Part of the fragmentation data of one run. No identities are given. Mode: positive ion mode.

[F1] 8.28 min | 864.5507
{"peaks": [[146.978, 287], [184.070, 268], [603.536, 298], [747.485, 210], [748.505, 236], [749.511, 257], [806.566, 910], [807.580, 323], [808.584, 999], [809.582, 693]]}

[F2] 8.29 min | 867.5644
{"peaks": [[605.553, 233], [747.499, 382], [748.489, 240], [749.508, 553], [750.513, 212], [782.559, 240], [806.569, 895], [807.561, 500], [808.577, 999], [809.585, 697]]}

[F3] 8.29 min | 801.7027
{"peaks": [[86.096, 28], [146.980, 72], [184.072, 999], [185.073, 94], [478.329, 20], [623.499, 165], [624.507, 40], [625.520, 24], [747.490, 135], [749.508, 25]]}

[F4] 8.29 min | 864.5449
{"peaks": [[605.549, 188], [747.496, 224], [749.510, 420], [780.549, 206], [781.551, 208], [782.565, 233], [806.566, 612], [807.568, 297], [808.581, 999], [809.587, 260]]}

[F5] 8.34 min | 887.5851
{"peaks": [[107.085, 47], [131.109, 40], [184.073, 61], [341.303, 127], [342.302, 115], [627.536, 999], [628.545, 321], [629.547, 221], [773.508, 43], [806.553, 78]]}

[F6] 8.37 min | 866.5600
{"peaks": [[603.532, 145], [626.525, 109], [747.489, 133], [748.501, 153], [749.511, 208], [806.567, 423], [807.574, 289], [808.585, 999], [809.586, 356], [864.532, 104]]}

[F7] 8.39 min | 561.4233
{"peaks": [[409.168, 482], [559.145, 412], [559.370, 685], [559.419, 999]]}

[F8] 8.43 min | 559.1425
{"peaks": [[225.058, 999], [266.993, 679], [282.048, 587], [283.185, 762], [285.007, 762], [300.067, 741], [367.197, 587]]}

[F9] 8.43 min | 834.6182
{"peaks": [[86.093, 39], [184.072, 999], [185.073, 76], [650.578, 44], [773.512, 71], [774.582, 111], [775.580, 74], [776.585, 76], [780.566, 53], [832.590, 80]]}

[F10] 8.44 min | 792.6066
{"peaks": [[89.060, 13], [124.998, 14], [133.084, 29], [184.072, 999], [185.075, 228], [186.076, 114], [611.495, 11], [788.608, 134], [789.607, 36], [790.607, 11]]}

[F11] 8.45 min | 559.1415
{"peaks": [[81.080, 962], [223.062, 814], [224.060, 900], [225.059, 999], [266.997, 715], [282.050, 790], [357.062, 913], [527.334, 703]]}

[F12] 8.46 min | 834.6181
{"peaks": [[146.982, 47], [184.071, 999], [649.508, 48], [650.583, 88], [773.504, 68], [774.579, 106], [775.576, 53], [776.586, 55], [780.554, 62], [832.576, 116]]}

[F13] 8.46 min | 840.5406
{"peaks": [[89.058, 63], [184.072, 999], [780.553, 114], [781.553, 78], [782.564, 160], [836.616, 89], [837.527, 224], [837.626, 95], [838.535, 119], [838.642, 106]]}

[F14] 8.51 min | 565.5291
{"peaks": [[149.128, 48], [163.143, 65], [184.072, 49], [195.169, 46], [247.169, 101], [265.251, 57], [319.206, 47], [339.249, 999], [340.254, 71], [563.427, 302]]}

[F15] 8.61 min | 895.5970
{"peaks": [[749.540, 238], [774.584, 342], [780.561, 316], [782.559, 269], [808.587, 999], [809.594, 266], [833.648, 217], [834.652, 261], [835.653, 383], [836.664, 210]]}

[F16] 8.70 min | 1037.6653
{"peaks": [[754.590, 309], [780.561, 496], [781.571, 328], [782.564, 435], [806.577, 461], [808.593, 999], [809.594, 629], [810.591, 370], [835.679, 297], [837.726, 274]]}

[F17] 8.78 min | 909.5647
{"peaks": [[283.017, 999], [305.980, 97], [628.534, 64], [649.516, 161], [650.524, 64], [651.516, 75], [780.558, 60], [808.587, 86], [907.495, 68], [909.551, 393]]}

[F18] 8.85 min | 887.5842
{"peaks": [[283.024, 39], [341.301, 285], [342.295, 39], [603.535, 39], [627.533, 999], [628.535, 318], [629.544, 176], [630.560, 80], [808.589, 55], [833.643, 43]]}

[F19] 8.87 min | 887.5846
{"peaks": [[184.073, 62], [245.226, 43], [341.304, 226], [506.364, 42], [627.536, 999], [628.537, 364], [629.545, 224], [630.553, 61], [832.600, 51], [834.611, 39]]}

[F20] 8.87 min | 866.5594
{"peaks": [[184.067, 105], [603.538, 101], [749.514, 242], [750.513, 103], [806.571, 207], [807.568, 117], [807.639, 122], [808.585, 999], [809.590, 341], [810.597, 137]]}

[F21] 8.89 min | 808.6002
{"peaks": [[86.095, 25], [146.980, 94], [184.071, 999], [185.075, 49], [603.536, 27], [625.517, 101], [626.523, 43], [749.511, 105], [750.515, 52], [806.566, 33]]}

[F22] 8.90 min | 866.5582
{"peaks": [[146.983, 122], [605.554, 175], [625.515, 147], [749.513, 305], [750.559, 108], [806.572, 168], [807.639, 118], [808.588, 999], [809.589, 544], [810.584, 168]]}

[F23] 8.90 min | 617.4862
{"peaks": [[337.233, 245], [339.251, 192], [393.985, 196], [413.990, 227], [457.983, 249], [475.993, 198], [477.989, 465], [540.005, 999], [558.024, 350], [615.465, 287]]}

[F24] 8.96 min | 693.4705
{"peaks": [[89.059, 440], [131.089, 279], [147.101, 329], [184.073, 999], [185.078, 287], [193.128, 356], [337.206, 337], [385.279, 291], [412.297, 279], [638.371, 264]]}

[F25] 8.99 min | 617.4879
{"peaks": [[138.051, 149], [337.234, 159], [338.236, 144], [339.250, 300], [393.964, 284], [413.973, 134], [540.005, 999], [558.013, 189], [615.459, 437], [615.583, 140]]}

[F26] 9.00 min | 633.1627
{"peaks": [[149.046, 260], [184.079, 253], [224.059, 563], [285.020, 317], [299.058, 250], [301.057, 693], [355.071, 584], [356.066, 302], [357.065, 999], [359.058, 250]]}

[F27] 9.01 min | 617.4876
{"peaks": [[225.057, 160], [337.237, 205], [339.249, 297], [393.964, 109], [477.991, 157], [540.005, 999], [558.014, 306], [581.365, 100], [615.457, 103], [615.585, 146]]}

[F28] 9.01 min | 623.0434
{"peaks": [[331.951, 123], [355.071, 165], [393.968, 151], [413.981, 111], [455.989, 160], [475.996, 206], [477.989, 385], [540.006, 999], [541.008, 164], [558.017, 477]]}

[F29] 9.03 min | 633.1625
{"peaks": [[288.019, 283], [357.066, 999], [358.065, 452], [361.020, 311]]}

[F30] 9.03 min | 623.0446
{"peaks": [[355.071, 104], [413.971, 119], [415.973, 131], [455.987, 178], [475.990, 171], [477.987, 374], [540.005, 999], [541.013, 107], [558.014, 338], [619.491, 107]]}

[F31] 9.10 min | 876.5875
{"peaks": [[146.982, 130], [184.072, 999], [502.327, 100], [506.358, 112], [749.513, 164], [750.516, 96], [806.569, 92], [808.583, 641], [809.589, 359], [816.583, 222]]}

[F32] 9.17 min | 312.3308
{"peaks": [[69.070, 423], [88.074, 598], [100.074, 502], [102.090, 999], [123.040, 418], [172.166, 390], [200.202, 339]]}

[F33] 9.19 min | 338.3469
{"peaks": [[69.069, 938], [81.068, 567], [83.084, 999], [93.068, 510], [95.084, 708], [97.063, 586], [97.100, 770], [107.084, 615], [121.100, 707], [135.115, 534]]}

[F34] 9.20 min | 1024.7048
{"peaks": [[264.269, 117], [502.503, 84], [520.509, 999], [521.514, 332], [522.517, 78], [538.524, 53], [539.524, 69], [809.568, 56], [1006.671, 185], [1008.667, 61]]}

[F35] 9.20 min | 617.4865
{"peaks": [[289.946, 330], [335.217, 342], [339.245, 452], [340.250, 507], [415.977, 330], [475.994, 437], [477.991, 834], [540.008, 999], [558.026, 574], [615.453, 511]]}

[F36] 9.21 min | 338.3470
{"peaks": [[69.069, 830], [81.069, 600], [83.084, 999], [93.068, 573], [95.084, 715], [97.063, 552], [97.100, 815], [107.084, 581], [121.099, 599], [135.115, 570]]}

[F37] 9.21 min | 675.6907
{"peaks": [[97.099, 62], [111.115, 52], [135.114, 50], [184.071, 999], [185.074, 56], [303.303, 128], [321.313, 185], [322.316, 55], [338.340, 765], [339.344, 186]]}

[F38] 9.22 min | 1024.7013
{"peaks": [[264.266, 283], [265.271, 99], [503.495, 116], [520.509, 999], [521.511, 639], [522.512, 118], [809.570, 85], [844.614, 128], [1006.669, 111], [1007.670, 152]]}

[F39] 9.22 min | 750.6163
{"peaks": [[133.087, 63], [177.109, 60], [184.071, 810], [187.111, 55], [301.144, 65], [413.266, 999], [414.269, 278], [570.531, 49], [694.515, 99], [747.605, 48]]}

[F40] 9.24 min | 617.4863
{"peaks": [[223.052, 281], [337.236, 291], [339.249, 999], [393.965, 293], [455.991, 256], [475.997, 175], [477.984, 429], [540.004, 749], [558.010, 322], [615.466, 180]]}

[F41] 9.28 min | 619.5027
{"peaks": [[337.235, 202], [339.249, 999], [340.255, 192], [393.970, 138], [475.989, 232], [477.987, 304], [540.005, 961], [541.007, 121], [558.014, 327], [617.480, 380]]}

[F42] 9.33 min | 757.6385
{"peaks": [[133.086, 17], [147.101, 16], [159.137, 12], [184.072, 999], [185.073, 44], [186.072, 10], [641.477, 28], [754.593, 11]]}

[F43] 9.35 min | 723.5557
{"peaks": [[86.096, 186], [146.981, 229], [184.070, 734], [185.076, 108], [540.473, 999], [541.479, 411], [542.482, 102], [663.454, 178], [664.469, 859], [665.470, 285]]}

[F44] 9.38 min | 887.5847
{"peaks": [[283.020, 179], [341.307, 148], [627.535, 999], [628.538, 353], [629.538, 205], [630.545, 62], [723.545, 95], [816.595, 68], [832.592, 70], [833.646, 68]]}

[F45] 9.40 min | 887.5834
{"peaks": [[133.084, 122], [283.018, 314], [284.000, 115], [341.306, 353], [627.531, 999], [628.538, 440], [629.546, 157], [723.543, 132], [832.583, 137], [833.656, 162]]}

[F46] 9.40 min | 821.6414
{"peaks": [[86.097, 36], [146.980, 31], [184.072, 999], [185.073, 122], [305.979, 212], [306.969, 39], [759.523, 52], [760.535, 41], [817.581, 29], [818.600, 63]]}

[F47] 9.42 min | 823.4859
{"peaks": [[86.095, 44], [89.059, 37], [103.074, 49], [133.085, 26], [184.072, 999], [185.076, 105], [305.979, 148], [764.586, 45], [820.620, 69], [821.623, 71]]}

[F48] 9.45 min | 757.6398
{"peaks": [[89.054, 10], [133.083, 13], [184.072, 999], [185.073, 41], [205.145, 10], [754.594, 12]]}

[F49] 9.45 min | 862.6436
{"peaks": [[264.267, 478], [265.270, 140], [502.494, 145], [520.508, 999], [521.513, 328], [603.533, 148], [723.542, 107], [808.580, 134], [844.621, 194], [845.612, 116]]}

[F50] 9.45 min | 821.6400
{"peaks": [[86.094, 32], [87.039, 31], [133.084, 40], [184.071, 999], [185.076, 45], [303.986, 42], [305.977, 183], [306.983, 58], [758.524, 32], [818.607, 31]]}

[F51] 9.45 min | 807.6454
{"peaks": [[184.072, 999], [185.075, 28], [625.525, 14], [749.511, 42], [750.514, 24], [805.617, 19]]}

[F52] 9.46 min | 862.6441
{"peaks": [[264.267, 802], [265.269, 160], [282.278, 120], [502.498, 181], [503.499, 59], [520.508, 999], [521.512, 472], [522.514, 64], [844.615, 192], [845.622, 104]]}

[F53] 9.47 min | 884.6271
{"peaks": [[177.110, 126], [184.070, 258], [283.017, 289], [305.985, 201], [341.304, 388], [506.362, 137], [627.535, 999], [628.539, 431], [629.545, 206], [881.501, 135]]}

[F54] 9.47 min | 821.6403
{"peaks": [[86.095, 30], [146.979, 27], [184.071, 999], [185.075, 88], [186.075, 33], [305.979, 115], [759.530, 33], [764.586, 28], [818.619, 33], [819.598, 26]]}

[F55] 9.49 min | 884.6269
{"peaks": [[184.070, 118], [283.019, 269], [286.990, 132], [305.980, 98], [341.305, 242], [627.534, 999], [628.534, 319], [629.554, 121], [881.518, 126], [882.508, 172]]}

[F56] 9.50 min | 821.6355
{"peaks": [[146.979, 63], [173.154, 36], [184.072, 999], [185.076, 151], [305.984, 83], [306.981, 38], [759.533, 35], [764.599, 43], [818.606, 37], [821.629, 70]]}

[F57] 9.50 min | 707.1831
{"peaks": [[184.072, 999], [185.075, 270], [186.081, 97], [223.061, 65], [225.037, 76], [266.994, 72], [355.073, 122], [356.067, 87], [357.067, 224], [431.086, 103]]}

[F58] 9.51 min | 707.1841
{"peaks": [[89.059, 119], [184.071, 999], [185.076, 169], [186.076, 133], [223.064, 88], [287.006, 81], [355.072, 101], [357.068, 219], [358.068, 136], [373.103, 113]]}

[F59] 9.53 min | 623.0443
{"peaks": [[339.250, 111], [351.956, 82], [393.971, 177], [413.974, 106], [455.991, 169], [475.996, 156], [477.988, 358], [540.006, 999], [541.017, 125], [558.015, 346]]}

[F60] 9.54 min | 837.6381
{"peaks": [[146.979, 115], [184.072, 999], [185.078, 67], [650.521, 86], [774.517, 92], [775.520, 69], [833.584, 93], [834.600, 209], [835.598, 78], [835.664, 65]]}

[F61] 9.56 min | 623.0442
{"peaks": [[393.965, 160], [413.978, 157], [415.971, 115], [455.993, 168], [475.992, 140], [477.986, 334], [478.997, 104], [540.006, 999], [541.004, 85], [558.014, 200]]}

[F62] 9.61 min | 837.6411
{"peaks": [[184.071, 999], [577.525, 47], [650.521, 106], [651.528, 64], [774.514, 109], [775.516, 92], [833.589, 170], [834.596, 173], [835.600, 92], [835.657, 76]]}

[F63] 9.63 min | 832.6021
{"peaks": [[86.096, 61], [146.980, 325], [184.072, 999], [627.531, 102], [649.517, 653], [650.521, 225], [651.527, 94], [773.507, 543], [774.511, 295], [775.527, 190]]}

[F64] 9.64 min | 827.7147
{"peaks": [[86.095, 73], [146.981, 140], [184.071, 999], [185.076, 111], [305.982, 50], [627.543, 69], [649.514, 577], [650.524, 158], [773.518, 734], [774.523, 129]]}

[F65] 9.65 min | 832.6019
{"peaks": [[86.096, 172], [146.980, 280], [184.071, 999], [649.521, 900], [650.522, 297], [651.525, 140], [773.509, 628], [774.512, 233], [774.572, 146], [775.524, 163]]}

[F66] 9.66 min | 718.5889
{"peaks": [[184.071, 999], [252.263, 118], [264.266, 316], [265.268, 69], [282.278, 77], [518.495, 149], [519.495, 70], [536.500, 74], [540.473, 128], [664.463, 91]]}

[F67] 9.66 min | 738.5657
{"peaks": [[86.100, 35], [125.000, 76], [133.087, 35], [184.072, 999], [185.076, 117], [186.126, 51], [191.127, 55], [337.124, 40], [417.247, 42], [681.473, 45]]}

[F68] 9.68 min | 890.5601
{"peaks": [[341.313, 151], [342.318, 157], [627.531, 301], [628.537, 375], [629.551, 248], [723.539, 185], [773.516, 245], [832.587, 999], [833.595, 286], [834.597, 143]]}

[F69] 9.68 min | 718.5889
{"peaks": [[184.071, 999], [247.240, 41], [264.268, 188], [265.271, 67], [506.492, 64], [518.504, 65], [519.490, 90], [540.477, 100], [664.467, 74], [718.584, 53]]}

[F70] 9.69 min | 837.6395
{"peaks": [[146.978, 95], [184.072, 999], [650.522, 145], [651.530, 108], [774.516, 91], [775.524, 97], [833.586, 138], [834.596, 206], [835.605, 76], [835.669, 56]]}

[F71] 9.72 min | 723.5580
{"peaks": [[184.072, 999], [185.072, 71], [540.476, 285], [541.477, 229], [603.436, 115], [664.463, 278], [665.471, 70], [666.470, 62], [685.438, 80], [723.550, 116]]}

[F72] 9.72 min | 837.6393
{"peaks": [[146.980, 99], [184.071, 999], [650.521, 166], [651.531, 127], [774.510, 101], [775.521, 142], [833.584, 186], [833.650, 58], [834.591, 226], [835.595, 88]]}

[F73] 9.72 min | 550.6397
{"peaks": [[295.162, 999]]}

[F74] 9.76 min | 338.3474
{"peaks": [[69.068, 781], [83.084, 999], [86.058, 409], [88.073, 579], [95.083, 498], [97.098, 609], [100.074, 420], [102.090, 724], [111.080, 376], [121.100, 446]]}

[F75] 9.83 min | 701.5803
{"peaks": [[184.071, 999], [252.267, 91], [264.267, 902], [265.270, 107], [282.279, 98], [502.495, 59], [520.509, 280], [521.511, 76], [682.561, 103], [683.555, 40]]}

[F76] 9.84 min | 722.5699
{"peaks": [[124.999, 64], [177.108, 55], [184.071, 999], [185.076, 96], [540.473, 95], [541.473, 71], [625.425, 79], [664.473, 158], [718.562, 56], [719.582, 91]]}

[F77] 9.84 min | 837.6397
{"peaks": [[146.981, 112], [184.072, 999], [185.076, 71], [650.518, 89], [651.531, 117], [774.516, 67], [775.519, 115], [782.568, 104], [833.591, 135], [834.599, 199]]}

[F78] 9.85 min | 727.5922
{"peaks": [[124.998, 48], [133.084, 60], [184.072, 999], [185.079, 73], [339.288, 105], [425.933, 40], [685.435, 84], [723.555, 116], [724.554, 284], [725.561, 92]]}

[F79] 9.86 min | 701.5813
{"peaks": [[184.072, 999], [185.074, 49], [252.268, 49], [264.266, 594], [265.270, 160], [282.281, 49], [504.512, 73], [520.507, 124], [521.514, 68], [682.561, 74]]}

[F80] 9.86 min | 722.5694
{"peaks": [[89.058, 118], [133.085, 95], [184.072, 999], [185.070, 87], [423.198, 72], [540.468, 170], [541.477, 112], [664.465, 149], [665.491, 109], [685.437, 102]]}

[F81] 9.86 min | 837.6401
{"peaks": [[146.980, 65], [184.071, 999], [185.074, 70], [650.522, 82], [651.526, 97], [774.513, 68], [782.569, 68], [833.582, 180], [834.600, 262], [835.607, 128]]}

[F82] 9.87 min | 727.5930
{"peaks": [[184.071, 999], [185.076, 57], [215.165, 54], [339.290, 95], [541.470, 52], [551.242, 52], [685.436, 201], [723.548, 62], [724.564, 164], [725.545, 91]]}

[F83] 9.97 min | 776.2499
{"peaks": [[184.072, 999], [223.062, 272], [299.061, 201], [355.069, 887], [356.071, 240], [357.067, 175], [359.028, 169], [371.099, 408], [373.098, 157], [429.086, 224]]}

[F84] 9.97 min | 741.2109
{"peaks": [[147.065, 75], [149.043, 120], [184.071, 999], [281.053, 207], [299.059, 275], [341.016, 72], [355.071, 92], [359.028, 112], [415.035, 128], [429.082, 64]]}

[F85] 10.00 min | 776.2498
{"peaks": [[184.072, 999], [223.063, 196], [281.050, 122], [355.067, 456], [356.066, 140], [357.074, 111], [359.024, 114], [371.102, 233], [429.087, 235], [445.117, 126]]}

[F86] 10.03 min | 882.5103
{"peaks": [[104.106, 77], [133.084, 86], [177.110, 102], [184.073, 106], [283.013, 236], [305.978, 999], [306.977, 65], [603.529, 59], [880.478, 120], [882.499, 664]]}

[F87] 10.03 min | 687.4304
{"peaks": [[184.071, 999], [685.433, 493], [685.536, 105]]}

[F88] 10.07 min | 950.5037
{"peaks": [[184.073, 166], [723.497, 208], [724.497, 97], [780.545, 109], [782.566, 999], [783.576, 458], [784.575, 148], [809.620, 57], [832.596, 144], [834.616, 65]]}

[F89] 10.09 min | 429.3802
{"peaks": [[107.085, 65], [135.080, 69], [149.094, 172], [163.112, 224], [165.089, 999], [166.092, 88], [177.090, 272], [191.107, 91], [205.117, 110], [219.137, 115]]}

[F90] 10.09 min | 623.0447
{"peaks": [[351.957, 90], [393.966, 181], [413.978, 79], [455.984, 114], [457.987, 77], [475.990, 90], [477.989, 301], [540.005, 999], [558.013, 330], [621.365, 74]]}

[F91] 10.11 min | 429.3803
{"peaks": [[135.078, 73], [137.095, 99], [149.094, 153], [163.110, 201], [165.089, 999], [166.093, 81], [175.113, 58], [177.088, 152], [191.104, 153], [205.121, 134]]}

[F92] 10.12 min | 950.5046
{"peaks": [[86.095, 83], [723.495, 91], [782.568, 999], [783.573, 369], [784.574, 113], [786.619, 86], [787.593, 76], [808.577, 147], [809.570, 40], [832.565, 51]]}

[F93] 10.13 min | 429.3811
{"peaks": [[135.079, 57], [149.093, 150], [151.073, 70], [163.109, 186], [165.089, 999], [166.092, 84], [175.111, 64], [177.090, 201], [191.103, 152], [205.121, 144]]}

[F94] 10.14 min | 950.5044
{"peaks": [[184.074, 85], [305.975, 67], [723.492, 308], [782.565, 999], [783.573, 613], [784.554, 88], [785.593, 53], [786.654, 57], [808.576, 224], [832.581, 92]]}

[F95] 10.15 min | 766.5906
{"peaks": [[86.097, 23], [184.072, 999], [185.077, 221], [186.077, 103], [221.136, 26], [583.511, 31], [707.501, 63], [708.508, 29], [762.592, 43], [763.596, 66]]}

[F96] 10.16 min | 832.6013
{"peaks": [[146.981, 119], [184.072, 999], [629.540, 55], [649.515, 210], [650.513, 68], [651.535, 71], [773.513, 172], [774.514, 82], [775.519, 85], [776.522, 47]]}

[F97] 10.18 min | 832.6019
{"peaks": [[146.980, 151], [184.071, 999], [649.519, 224], [650.528, 132], [651.526, 67], [652.537, 50], [773.510, 234], [774.518, 94], [775.525, 120], [776.532, 75]]}

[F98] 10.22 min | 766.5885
{"peaks": [[86.096, 31], [146.978, 26], [184.072, 999], [185.074, 255], [186.076, 122], [707.495, 41], [708.505, 25], [762.594, 50], [763.600, 53], [766.579, 151]]}

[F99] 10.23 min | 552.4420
{"peaks": [[105.069, 110], [123.039, 91], [133.098, 87], [143.083, 94], [145.099, 166], [171.116, 109], [183.118, 136], [198.136, 91], [251.122, 117], [550.626, 999]]}

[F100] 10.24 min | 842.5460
{"peaks": [[133.086, 75], [184.071, 642], [185.073, 131], [599.513, 97], [600.499, 79], [723.490, 236], [782.571, 999], [783.563, 282], [839.634, 87], [840.524, 147]]}

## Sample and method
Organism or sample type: Homo sapiens
Mass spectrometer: maXis
Clinical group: inflammatory bowel disease
Material: blood serum
Dataset: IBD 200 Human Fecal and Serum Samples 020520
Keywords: human, fecal, IBD
